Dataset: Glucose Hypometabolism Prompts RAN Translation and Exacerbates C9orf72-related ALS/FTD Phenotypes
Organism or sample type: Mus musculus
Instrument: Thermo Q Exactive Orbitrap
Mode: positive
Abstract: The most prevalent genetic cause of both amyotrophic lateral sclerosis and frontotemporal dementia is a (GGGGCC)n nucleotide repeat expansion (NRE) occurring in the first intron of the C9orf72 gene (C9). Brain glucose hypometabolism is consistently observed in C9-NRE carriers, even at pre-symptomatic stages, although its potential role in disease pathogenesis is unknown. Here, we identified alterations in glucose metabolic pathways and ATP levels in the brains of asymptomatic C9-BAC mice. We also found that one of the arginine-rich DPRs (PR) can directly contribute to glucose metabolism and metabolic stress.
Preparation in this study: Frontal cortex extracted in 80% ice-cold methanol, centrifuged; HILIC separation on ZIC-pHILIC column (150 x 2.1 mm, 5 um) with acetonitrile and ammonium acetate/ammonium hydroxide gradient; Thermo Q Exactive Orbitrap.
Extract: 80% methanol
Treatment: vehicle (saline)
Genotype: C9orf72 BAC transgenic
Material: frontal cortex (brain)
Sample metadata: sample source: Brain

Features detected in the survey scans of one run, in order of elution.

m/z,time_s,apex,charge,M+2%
83.063,43,2.4e4,-,-
153.065,46,3.0e4,-,-
163.127,52,2.7e4,-,-
83.063,69,2.6e4,-,-
163.140,69,2.6e4,-,-
170.128,70,4.5e4,-,-
265.176,94,4.4e4,-,-
101.107,96,2.1e4,-,-
100.112,100,2.3e5,1,-
104.107,106,1.5e5,-,-
83.058,107,3.5e4,-,-
554.174,110,4.9e4,-,-
71.154,111,1.4e5,-,-
576.013,111,8.4e4,-,-
98.392,111,7.8e4,-,-
95.946,111,7.5e4,-,-
995.611,112,3.9e5,2,-
507.575,112,3.9e5,-,-
376.257,112,3.7e5,-,-
531.998,112,3.4e5,3,-
529.588,112,2.9e5,-,-
547.007,112,2.5e5,-,-
743.464,112,1.3e5,-,-
86.274,112,1.1e5,-,-
74.045,112,9.5e4,-,-
76.490,112,9.3e4,-,-
83.828,112,7.5e4,-,-
91.166,112,6.6e4,-,-
473.632,114,2.6e5,3,-
443.946,114,2.6e5,3,-
728.454,114,2.4e5,3,-
93.557,114,1.5e5,-,-
524.651,114,1.5e5,-,-
591.364,114,1.4e5,-,-
509.975,114,1.4e5,-,-
72.822,114,1.2e5,-,-
495.301,114,1.2e5,-,-
605.370,114,7.0e4,-,-
74.453,114,6.5e4,-,-
713.778,115,3.7e5,3,-
561.855,115,3.5e5,2,-
88.609,115,3.1e5,-,-
517.657,115,2.8e5,3,-
91.055,115,2.5e5,-,-
561.682,115,2.5e5,3,-
81.270,115,2.1e5,-,-
93.501,115,2.0e5,-,-
590.293,115,1.9e5,-,-
71.192,115,1.9e5,-,-
71.154,115,1.9e5,-,-
777.988,115,1.7e5,-,-
758.138,115,1.4e5,-,-
76.434,115,1.4e5,-,-
95.947,115,1.4e5,-,-
96.002,115,1.4e5,-,-
81.326,115,1.3e5,-,-
620.382,115,1.3e5,-,-
86.275,115,1.2e5,-,-
539.660,115,1.1e5,-,-
86.217,115,1.1e5,-,-
91.053,115,1.0e5,-,-
91.109,115,7.5e4,-,-
93.556,115,7.4e4,-,-
576.691,115,7.1e4,-,-
144.927,115,6.9e4,-,-
72.821,115,5.9e4,-,-
72.784,115,5.8e4,-,-
81.327,116,3.7e5,-,-
78.881,116,3.4e5,-,-
86.163,116,3.3e5,-,-
83.773,116,3.2e5,-,-
562.106,116,2.8e5,2,-
86.219,116,2.6e5,-,-
487.974,116,2.3e5,-,-
73.933,116,2.3e5,-,-
76.378,116,2.2e5,-,-
88.665,116,2.2e5,-,-
572.861,116,2.0e5,2,-
81.383,116,1.7e5,-,-
83.716,116,1.7e5,-,-
76.491,116,1.6e5,-,-
195.137,116,1.6e5,-,-
465.950,116,1.6e5,-,-
554.001,116,1.5e5,3,-
86.162,116,1.5e5,-,-
887.552,116,1.4e5,-,-
667.893,116,1.4e5,-,-
83.828,116,1.3e5,-,-
503.315,116,1.3e5,3,-
387.191,116,1.3e5,-,-
88.608,116,1.2e5,-,-
72.785,116,1.1e5,-,-
502.814,116,1.1e5,-,-
88.720,116,8.0e4,-,-
93.499,116,7.7e4,-,-
686.923,116,7.5e4,-,-
78.936,116,6.6e4,-,-
71.191,116,6.4e4,-,-
98.448,116,5.8e4,-,-
76.435,118,3.8e5,-,-
